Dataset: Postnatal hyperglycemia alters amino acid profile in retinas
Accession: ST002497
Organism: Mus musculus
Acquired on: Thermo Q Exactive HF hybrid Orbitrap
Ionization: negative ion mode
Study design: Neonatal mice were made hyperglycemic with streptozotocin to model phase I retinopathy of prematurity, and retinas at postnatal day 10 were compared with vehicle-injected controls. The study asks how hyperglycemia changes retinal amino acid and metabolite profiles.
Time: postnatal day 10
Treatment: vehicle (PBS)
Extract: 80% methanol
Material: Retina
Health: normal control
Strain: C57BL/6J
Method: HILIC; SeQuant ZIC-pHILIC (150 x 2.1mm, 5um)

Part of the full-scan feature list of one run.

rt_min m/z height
9.21 245.0427 4.0e4
9.21 222.0434 3.8e4
9.21 288.0721 2.2e4
9.21 378.1040 2.1e4
9.21 154.0474 1.7e4
9.23 96.9762 9.7e4
9.23 177.0395 2.6e4
9.23 259.0044 2.3e4
9.23 288.0209 2.0e4
9.25 236.0042 1.0e5
9.25 746.2509 4.5e4
9.25 253.0309 2.1e4
9.28 122.9745 6.6e4
9.28 145.0509 3.9e4
9.28 163.0616 3.8e4
9.28 378.1338 2.6e4
9.28 507.1219 2.3e4
9.30 189.0395 1.5e5
9.30 485.1402 8.5e4
9.30 140.9851 3.4e4
9.30 283.0681 2.2e4
9.30 276.0541 1.8e4
9.32 242.0405 8.9e4
9.32 308.0125 2.5e4
9.32 301.1401 2.1e4
9.32 203.0915 2.1e4
9.35 187.1078 1.3e5
9.35 166.0169 2.4e4
9.37 463.1582 1.2e5
9.37 270.0650 3.8e4
9.37 146.9648 2.9e4
9.37 216.0982 2.1e4
9.39 206.0298 1.2e5
9.39 232.9239 1.2e5
9.39 180.0230 9.4e4
9.39 151.0250 6.0e4
9.39 243.0617 4.2e4
9.39 235.9529 3.7e4
9.39 432.0087 3.6e4
9.39 355.0306 3.0e4
9.39 124.0062 2.6e4
9.43 189.0031 1.2e5
9.43 405.1041 1.1e5
9.43 203.0510 5.2e4
9.43 175.0714 3.9e4
9.43 175.0601 2.8e4
9.43 336.8981 2.8e4
9.43 221.0594 2.2e4
9.43 228.0983 2.2e4
9.45 151.0600 1.7e5
9.45 586.1785 1.2e5
9.45 132.0290 1.1e5
9.45 163.0390 1.1e5
9.45 265.0438 1.0e5
9.45 189.0895 8.5e4
9.45 391.1544 8.0e4
9.45 371.1674 7.6e4
9.45 225.0544 7.1e4
9.45 107.9329 6.8e4
9.45 119.0490 6.1e4
9.45 399.0960 5.9e4
9.45 181.0630 4.9e4
9.45 205.0821 4.6e4
9.45 382.1207 4.2e4
9.45 371.1094 4.1e4
9.45 364.1101 2.6e4
9.45 789.2354 2.5e4
9.45 202.0824 2.3e4
9.45 207.0290 2.2e4
9.45 114.0185 2.0e4
9.45 278.0813 1.9e4
9.45 342.0426 1.9e4
9.45 300.0250 1.9e4
9.45 360.1047 1.8e4
9.48 93.0334 7.0e4
9.48 170.9959 5.8e4
9.48 241.0936 4.9e4
9.48 364.0588 3.8e4
9.48 246.1090 2.9e4
9.48 134.0600 1.7e4
9.50 180.1098 1.2e5
9.50 305.0445 6.8e4
9.50 290.0879 6.2e4
9.50 236.0235 4.3e4
9.50 596.2056 3.1e4
9.50 116.9274 2.8e4
9.50 273.0284 2.2e4
9.50 580.1614 2.0e4
9.50 225.0510 2.0e4
9.50 594.2108 1.8e4
9.52 135.0566 9.4e4
9.52 338.0855 7.0e4
9.52 239.0031 6.4e4
9.52 334.9912 5.5e4
9.52 196.0735 5.4e4
9.52 316.9805 5.3e4
9.52 212.0750 5.0e4
9.52 245.1137 4.4e4
9.52 295.0838 3.8e4
9.52 173.0808 3.8e4
